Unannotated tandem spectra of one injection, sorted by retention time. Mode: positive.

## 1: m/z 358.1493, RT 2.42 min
73.9743 48
83.9971 292
86.0496 590
87.9932 117
115.9945 108
116.0305 47
129.0283 107
134.0084 313
141.0305 100
141.0668 43
152.0740 46
197.1021 999
198.1049 108
225.0995 42

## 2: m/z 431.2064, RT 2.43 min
72.0301 376
98.0160 116
116.0307 840
126.0169 377
143.0457 225
144.0318 100
158.0848 77
171.0461 592
173.0983 85
189.0589 584
197.1018 186
199.0448 999
200.0482 95
215.1145 227
217.0575 690
218.0612 89
270.1264 249
298.1249 282

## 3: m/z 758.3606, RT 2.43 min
72.0301 64
116.0304 208
159.0441 51
187.0432 337
215.1146 183
241.0968 223
258.1254 155
286.1229 999
287.1262 132
344.1687 45
401.1946 345
402.1980 72
413.1956 72

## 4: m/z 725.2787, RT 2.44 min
115.0458 124
169.1032 142
197.1011 241
213.0620 222
282.0897 146
312.1408 128
358.1488 131
381.1684 395
382.1700 111
431.1699 156
480.2379 192
528.2269 845
529.2299 206
626.2076 571
627.2099 152
627.2991 550
628.3038 248
725.2788 999

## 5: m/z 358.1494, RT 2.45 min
73.9737 46
83.9973 361
86.0495 697
87.0531 42
87.9929 130
115.9939 103
129.0290 93
134.0086 374
141.0311 92
197.1018 999
198.1049 110
225.0993 42

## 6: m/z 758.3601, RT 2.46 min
72.0305 77
116.0303 213
159.0447 43
187.0432 390
215.1144 181
241.0968 231
258.1250 167
286.1229 999
287.1266 140
296.1074 60
344.1699 55
365.1356 41
401.1942 366
402.1972 72
413.1951 107

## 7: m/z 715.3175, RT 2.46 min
115.9941 56
134.0082 999
135.0120 53
197.1017 754
198.1054 76
225.1005 336
226.1028 44
247.1085 60
286.1226 73
340.1381 49
358.1490 276
359.1513 54

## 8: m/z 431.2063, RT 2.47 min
72.0300 633
86.0488 190
116.0306 991
126.0175 449
129.0654 183
130.0132 308
143.0461 225
143.0828 392
171.0461 708
171.0829 430
187.0790 186
189.0593 630
197.1008 292
199.0460 999
215.1140 324
217.0585 851
270.1259 281
298.1248 340

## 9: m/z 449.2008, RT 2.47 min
102.0117 98
104.0102 787
112.0358 109
116.0305 834
120.0403 122
129.0650 127
130.0126 185
130.0486 580
141.0307 437
157.0644 478
167.0510 170
175.0783 695
185.0640 999
187.1159 157
203.0771 638
205.0737 167
247.0904 357
316.1185 114

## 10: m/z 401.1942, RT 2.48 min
72.0304 223
116.0307 502
142.0152 72
159.0444 999
160.0474 74
187.0434 527
188.0460 42
215.1148 90
241.0965 47

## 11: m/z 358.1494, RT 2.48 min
73.9737 51
83.9970 310
86.0496 599
87.9928 131
115.9946 109
129.0283 109
134.0082 340
141.0305 76
152.0740 54
163.0432 47
197.1019 999
198.1051 111
211.0825 47

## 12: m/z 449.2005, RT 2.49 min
83.9972 196
86.0493 195
104.0106 751
116.0305 999
120.0409 224
129.0645 214
130.0129 266
130.0489 859
141.0315 366
157.0653 498
175.0786 743
183.0843 255
185.0645 980
187.1153 216
203.0764 533
205.0743 231
225.1007 210
247.0897 391

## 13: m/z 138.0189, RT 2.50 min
64.9862 164
92.0039 999
93.0078 71
110.0185 49
120.0050 783
121.0081 89

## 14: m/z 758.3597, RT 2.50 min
72.0292 111
116.0303 343
147.0436 126
148.0263 100
187.0434 405
187.0788 83
197.1019 99
215.1150 149
241.0979 328
244.1084 80
258.1279 189
286.1226 999
287.1276 110
365.1347 84
401.1934 326
402.1954 80
413.1921 122
661.2432 78

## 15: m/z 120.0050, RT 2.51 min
64.9857 517
65.9894 46
92.0037 999
93.0082 76
110.0198 77
120.0050 168

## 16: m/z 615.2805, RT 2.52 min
70.0141 44
129.0643 138
150.0242 88
209.0668 77
222.1005 64
240.1125 179
247.0905 999
248.0932 128
249.0894 46
286.1223 48
351.1541 121
369.1660 199
466.2221 41
615.2822 275

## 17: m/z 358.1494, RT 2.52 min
70.0143 337
83.9978 386
84.0342 280
86.0494 999
104.9909 233
110.0300 512
115.9916 147
116.0314 220
129.0653 574
130.0126 172
134.0088 276
141.0301 147
141.0663 337
163.0453 272
169.0658 184
183.1214 195
197.1017 877
211.0826 254

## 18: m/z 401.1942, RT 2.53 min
70.0139 85
72.0306 237
83.9961 89
86.0499 162
110.0297 138
116.0314 461
120.0074 77
129.0632 136
130.0126 71
138.0188 70
141.0275 76
157.0644 69
159.0439 999
183.0858 69
187.0430 422
203.0544 74
229.1319 137
245.0683 120

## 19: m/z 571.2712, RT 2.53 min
70.0139 44
72.0302 51
185.0273 87
187.0799 999
188.0826 84
240.0766 95
258.0893 131
268.0742 474
269.0775 63
286.0865 295
287.0905 41
339.1539 78
367.1508 120
385.1620 41

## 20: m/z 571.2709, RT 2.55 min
70.0142 56
72.0299 67
110.0297 111
185.0271 99
187.0798 999
188.0824 86
227.0901 69
240.0766 105
245.0938 42
258.0893 121
268.0750 451
269.0785 74
286.0871 266
287.0902 51
339.1534 64
367.1513 116
568.2726 47

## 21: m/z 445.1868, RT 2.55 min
83.9970 403
86.0497 96
102.0118 517
129.0296 88
130.0129 999
131.0150 52
142.0509 383
147.0422 513
148.0441 59
167.0511 63
195.0856 67
204.0619 51
213.0634 68
223.0494 70
225.1003 54
240.0778 57
241.0603 339
258.0893 155

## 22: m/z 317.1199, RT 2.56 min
72.0302 347
83.9971 790
86.0498 281
102.0124 478
104.9908 76
114.0509 56
116.0305 104
120.0068 64
120.0417 111
130.0127 943
142.0514 999
143.0537 108
148.0261 651
149.0264 308
159.0599 77
173.0978 102
197.1023 89
198.1013 54

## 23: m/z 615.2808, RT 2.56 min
116.0301 124
129.0648 280
130.0126 153
136.0255 219
148.0260 431
197.1007 272
201.0984 140
211.0844 153
215.1152 254
240.1134 178
247.0899 999
248.0953 115
260.1032 145
298.0816 168
300.1411 116
302.1230 131
369.1656 124
615.2842 194

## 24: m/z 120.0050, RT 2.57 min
64.9860 472
65.9903 59
90.9930 46
92.0043 999
93.0082 79
110.0166 66
120.0043 263

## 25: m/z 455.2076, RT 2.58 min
70.0141 105
83.9972 47
167.0507 81
169.1033 67
195.0497 67
213.0624 65
215.1150 999
216.1183 117
241.0614 41

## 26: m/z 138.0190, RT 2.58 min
64.9861 173
92.0041 999
93.0075 72
110.0191 51
120.0051 784
121.0088 74

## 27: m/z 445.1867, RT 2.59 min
83.9971 365
86.0492 115
102.0117 558
116.0304 108
129.0282 75
130.0126 999
139.0882 95
142.0508 354
147.0420 417
173.0990 108
174.0460 101
185.0639 176
195.0859 167
197.1023 116
221.1057 188
241.0609 319
258.0885 172
269.1302 218

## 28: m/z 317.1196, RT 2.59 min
72.0303 387
83.9978 592
85.0000 100
86.0494 152
102.0118 432
104.9917 115
114.0501 70
116.0304 109
120.0419 70
130.0131 773
131.0158 87
142.0513 999
143.0527 63
148.0261 563
149.0261 337
150.0295 84
173.0983 151
197.1016 85

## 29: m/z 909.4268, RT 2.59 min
215.1148 999
216.1180 114
338.1221 58
455.2080 474
456.2111 111

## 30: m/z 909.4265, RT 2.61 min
215.1148 999
216.1180 113
338.1220 56
455.2083 458
456.2114 105

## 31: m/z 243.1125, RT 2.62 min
69.0183 43
83.9970 999
86.0496 771
87.0526 48
129.0286 105
132.0648 116
169.1023 43
197.1014 198

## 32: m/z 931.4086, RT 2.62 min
215.1146 130
455.2081 43
475.2353 51
477.1907 999
478.1943 243
479.1960 40

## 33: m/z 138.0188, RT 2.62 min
64.9858 155
92.0042 999
93.0074 78
110.0189 52
120.0051 748
121.0086 75

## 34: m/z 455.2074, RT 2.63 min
70.0140 156
83.9972 62
167.0504 81
169.1026 68
195.0497 67
213.0623 64
215.1147 999
216.1182 122

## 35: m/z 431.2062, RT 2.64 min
86.0496 999
111.9985 204
116.0307 957
117.0346 78
129.0284 179
130.0125 84
155.0848 77
157.0280 216
159.0444 81
173.0980 67
175.0415 539
185.0275 354
197.1020 212
203.0404 517
205.0561 117
229.1324 259
270.1276 162
298.1234 182

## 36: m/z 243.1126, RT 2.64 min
83.9971 999
85.0011 55
86.0495 751
87.0520 60
129.0289 96
132.0652 121
141.0674 46
169.1047 51
197.1025 194

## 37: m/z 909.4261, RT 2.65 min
215.1147 999
216.1180 115
322.1010 44
338.1229 74
417.1824 59
435.1909 152
453.1896 85
455.2085 338
456.2112 85
477.1915 41
550.2596 418
551.2623 116

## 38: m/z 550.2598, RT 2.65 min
193.0447 47
217.0478 49
235.0605 739
236.0639 77
294.1035 164
304.0887 722
305.0912 105
322.1006 999
323.1031 157
389.1836 172
407.1954 255
408.1977 59
417.1805 264
418.1831 68
435.1917 310
436.1942 75
550.2612 131

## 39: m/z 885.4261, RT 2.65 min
86.0500 144
116.0306 251
203.0405 139
205.0570 201
215.1147 999
216.1185 101
229.1324 254
288.1383 131
298.1240 585
299.1262 121
316.1354 639
317.1384 104
328.1367 113
429.1894 105
431.2059 770
432.2106 160
455.2089 265
550.2596 97

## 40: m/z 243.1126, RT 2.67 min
83.9969 999
85.0004 52
86.0496 694
87.0526 40
132.0652 234
197.1026 144

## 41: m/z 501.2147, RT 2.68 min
83.9973 287
86.0498 192
102.0118 452
130.0125 319
148.0262 461
167.0506 44
195.0495 78
197.1021 999
198.1050 113
213.0614 94
225.1001 199
241.0607 457
242.0641 58
243.1130 81
259.0734 605
260.0756 63
277.0857 92
354.1543 51

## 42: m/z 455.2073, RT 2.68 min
70.0149 248
83.9976 153
86.0498 163
116.0301 155
120.0414 496
121.0454 218
149.0259 127
153.1049 125
166.0547 331
167.0564 298
181.1057 118
209.0689 117
209.1032 194
215.1149 999
216.1184 160
338.1294 137
338.1559 228
453.1848 135

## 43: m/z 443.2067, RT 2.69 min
72.0296 113
83.9971 111
86.0500 302
90.0084 115
102.0112 107
116.0307 524
132.0657 107
158.0119 331
158.0858 171
159.0450 594
197.1020 601
201.0600 514
205.0566 999
213.0988 363
215.1136 181
229.0594 930
230.0605 122
243.1119 165

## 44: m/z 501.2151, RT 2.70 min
83.9972 286
86.0499 238
102.0118 366
116.0304 77
120.0415 75
130.0126 303
132.0647 173
148.0266 339
197.1021 999
198.1046 111
213.0624 111
225.1015 180
241.0604 384
242.0659 53
243.1122 273
259.0732 493
263.1192 82
317.0880 76

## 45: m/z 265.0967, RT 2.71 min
70.0137 144
83.9977 110
84.0337 99
86.0504 161
103.0122 144
110.0269 146
113.0184 79
116.0308 346
120.0079 73
120.0413 999
121.0454 90
133.9831 69
154.0536 128
156.0469 121
184.0463 96
197.1005 57
201.0797 76
224.0597 85

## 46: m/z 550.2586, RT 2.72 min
83.9975 73
110.0294 145
229.1322 254
235.0595 680
236.0624 97
244.0703 119
294.1035 206
304.0887 715
305.0915 132
307.1148 175
322.1010 999
323.1053 188
389.1832 133
407.1953 268
417.1811 260
435.1912 276
436.1937 85
550.2617 101

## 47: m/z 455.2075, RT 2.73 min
70.0139 149
83.9971 176
102.0119 266
118.0467 160
181.0685 999
182.0718 102
183.0844 567
184.0874 67
191.0541 51
209.0670 544
210.0707 61
229.0956 490
230.0986 56
338.1224 144

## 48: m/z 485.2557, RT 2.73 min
83.9970 127
86.0495 214
132.0651 754
133.0690 66
197.1017 922
198.1052 110
225.1001 76
243.1127 999
244.1162 106

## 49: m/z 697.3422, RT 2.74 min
102.0121 226
118.0466 54
181.0683 329
183.0842 247
201.0975 48
209.0670 473
210.0707 57
229.0957 999
230.0986 125
247.1083 420
248.1109 45
310.1246 91
338.1218 423
339.1257 71
409.1995 176
437.1964 97
455.2078 482
456.2117 110

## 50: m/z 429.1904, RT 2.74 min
83.9971 96
86.0495 393
87.9930 103
116.0300 155
124.0000 103
145.0267 102
155.0847 131
159.0439 82
169.1023 120
170.0148 120
175.0424 70
183.0823 58
187.0438 85
197.1016 999
198.1049 85
203.0396 75
205.0568 258
225.1001 227

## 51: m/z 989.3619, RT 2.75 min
229.0948 176
247.1078 158
338.1212 81
376.1062 71
419.1931 94
455.2087 293
456.2106 102
475.1789 111
534.2651 168
546.2369 69
645.2540 82
774.2987 83
872.2794 94
873.3721 84
891.3851 490
892.3876 195
893.3895 80
989.3618 999

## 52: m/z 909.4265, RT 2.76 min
102.0124 136
181.0685 132
183.0837 123
209.0666 345
210.0703 47
229.0958 929
230.0980 132
247.1083 665
248.1117 77
310.1245 88
338.1215 465
339.1244 96
409.1998 231
410.2025 52
437.1962 165
455.2081 999
456.2109 228
477.1868 45

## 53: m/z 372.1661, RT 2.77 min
83.9971 804
86.0498 709
102.0119 425
110.0311 59
116.0304 270
128.0700 65
129.0283 127
130.0132 68
132.0646 656
167.0505 999
168.0534 60
195.0494 438
196.0533 56
197.1025 296
213.0620 283
241.0611 81
243.1127 196
244.1158 72

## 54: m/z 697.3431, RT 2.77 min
86.0504 139
102.0124 319
116.0303 235
118.0469 239
132.0649 118
181.0677 383
183.0842 271
209.0663 633
229.0959 999
230.1000 212
247.1082 523
338.1212 441
409.1990 230
437.1950 165
455.2090 459
456.2122 123
477.1901 270
511.1673 113

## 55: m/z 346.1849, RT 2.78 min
72.0303 355
83.9971 57
86.0498 167
118.0457 51
128.0328 45
132.0655 72
141.0675 162
170.0509 73
183.0836 206
187.0798 999
188.0819 69
201.0972 65

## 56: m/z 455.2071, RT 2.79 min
70.0141 206
72.0292 44
83.9969 211
86.0495 75
102.0120 303
118.0467 199
181.0683 999
182.0713 66
183.0840 551
184.0858 70
191.0543 53
209.0670 489
210.0705 47
215.1157 65
227.0784 47
229.0956 386
230.0982 48
338.1216 111

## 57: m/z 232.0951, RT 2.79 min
71.9928 55
72.9791 291
83.9969 89
86.0496 999
99.9959 738
100.9800 672
109.0623 53
119.0201 201
120.0422 61
126.0202 71
130.0267 50
132.0647 128
150.9342 83
152.0737 53
158.0864 94
168.0715 160
170.0861 192
171.0254 57

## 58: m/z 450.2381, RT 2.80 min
86.0499 187
118.0464 125
120.0422 94
128.0692 999
129.0674 117
139.0872 73
166.0551 98
167.0864 80
171.0819 121
175.0779 202
185.1002 118
195.0848 176
213.0987 200
217.0947 267
230.1164 213
253.0984 87
330.1893 195
366.1929 72

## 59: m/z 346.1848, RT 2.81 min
70.0144 114
72.0308 509
83.9968 155
84.0308 163
86.0486 316
110.0306 167
116.0303 215
120.0421 230
127.0490 246
128.0336 130
132.0661 121
141.0675 402
142.0513 144
155.0482 211
166.0527 126
183.0836 123
187.0797 999
197.0663 181

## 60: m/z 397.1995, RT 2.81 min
70.0141 546
83.9971 69
113.0296 48
127.0492 112
141.0307 153
144.0670 74
155.0488 113
169.0302 225
183.0487 159
183.1206 485
184.1241 66
229.1321 999
230.1350 117
238.0975 75
266.0952 348
267.0996 40
351.1916 153

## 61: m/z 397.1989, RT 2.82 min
70.0141 637
83.9974 90
127.0482 125
141.0300 191
144.0671 100
155.0487 108
169.0303 206
183.0477 127
183.1207 503
184.1227 60
229.1321 999
230.1359 131
238.0967 69
266.0948 299
286.1600 45
351.1917 127

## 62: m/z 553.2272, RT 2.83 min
83.9971 82
120.0413 460
121.0451 49
166.0553 999
167.0583 93
231.0903 649
232.0932 84
277.1005 712
278.1044 120

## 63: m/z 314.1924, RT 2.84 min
86.0496 85
98.0532 128
104.9914 69
112.0713 338
116.0314 88
120.0420 49
141.1036 123
149.0262 159
155.0850 999
156.0883 101
169.0663 48
169.1035 175
197.1022 65
201.0975 587
202.1007 44

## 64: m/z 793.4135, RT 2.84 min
70.0149 95
148.0272 114
183.1205 188
229.0938 90
229.1316 792
230.0893 97
244.1065 120
266.0953 565
277.0953 118
312.1414 130
351.1921 999
352.1883 147
379.1887 122
397.1998 532
398.1966 125
415.2091 335
419.1845 284
514.2820 219

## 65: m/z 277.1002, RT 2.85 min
83.9969 183
103.0112 48
120.0414 999
121.0449 87
166.0548 127
186.0628 40

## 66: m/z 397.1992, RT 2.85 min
70.0142 815
83.9969 78
86.0495 181
113.0300 80
116.0308 86
120.0419 222
127.0490 134
141.0305 192
144.0678 202
155.0475 158
169.0306 251
183.0482 153
183.1200 471
229.1322 999
230.1340 96
266.0949 337
286.1597 80
351.1888 167

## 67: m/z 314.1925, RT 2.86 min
69.0190 67
72.0299 66
83.9968 53
86.0493 128
98.0528 230
104.9902 173
112.0707 386
116.0304 54
120.0417 74
141.1034 132
149.0262 255
155.0485 61
155.0851 999
156.0892 132
169.1033 176
197.1000 76
201.0979 560
202.1013 56

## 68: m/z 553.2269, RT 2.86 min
83.9965 80
86.0490 77
120.0412 560
121.0446 84
136.0393 179
166.0553 999
167.0607 113
197.1006 61
198.0651 59
213.1009 66
230.0918 67
231.0899 770
232.0926 81
245.0913 64
277.1008 713
278.1032 106
279.1114 66
352.1706 114

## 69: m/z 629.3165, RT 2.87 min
70.0138 51
132.0650 42
155.0484 241
186.0956 49
187.0431 80
187.0799 54
197.1021 50
215.1138 52
243.1129 168
256.1091 71
261.1252 66
284.1069 456
285.1104 68
302.1192 90
318.1519 76
397.1974 52
415.2109 999
416.2141 193

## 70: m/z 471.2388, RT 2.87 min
70.0138 285
83.9983 226
86.0499 868
116.0301 426
120.0412 230
130.0130 202
148.0266 578
158.0113 192
159.0593 467
183.1221 239
197.1004 473
211.1188 202
227.0443 391
229.1320 999
243.1112 217
245.0564 343
245.0910 826
261.1234 196

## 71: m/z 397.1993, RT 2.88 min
70.0140 109
86.0498 272
116.0306 999
117.0338 54
141.0305 74
169.0307 99
229.1320 44

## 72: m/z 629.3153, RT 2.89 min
70.0143 47
116.0302 44
155.0484 251
187.0440 90
187.0788 70
197.1015 57
215.1140 65
243.1125 185
256.1094 71
261.1240 76
284.1063 528
285.1111 56
302.1202 64
318.1507 71
397.1977 65
415.2104 999
416.2138 240
419.1801 125

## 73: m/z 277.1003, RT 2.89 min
83.9971 213
84.0361 43
85.9587 86
98.9315 77
99.9758 41
103.0112 50
107.0077 51
116.9462 99
120.0412 999
121.0453 51
128.0342 46
134.9593 90
152.9725 94
166.0560 140
174.0304 94
178.0347 81
201.0449 49
229.0405 40

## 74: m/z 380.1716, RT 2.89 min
72.0304 202
86.0502 54
116.0297 102
120.0412 902
127.0482 61
128.0332 104
130.0266 62
136.0397 114
141.0676 206
142.0517 178
166.0552 164
170.0513 107
178.1043 108
184.0503 52
187.0795 999
188.0447 51
188.0828 119
219.1261 90

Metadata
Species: Photobacterium galatheae
Instrument: impact HD
Run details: extract: water; medium: DSMZ medium 535; setting: growth temperature 30 C; strain: DSM 100496
Study: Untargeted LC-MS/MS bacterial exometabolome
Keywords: Natural products
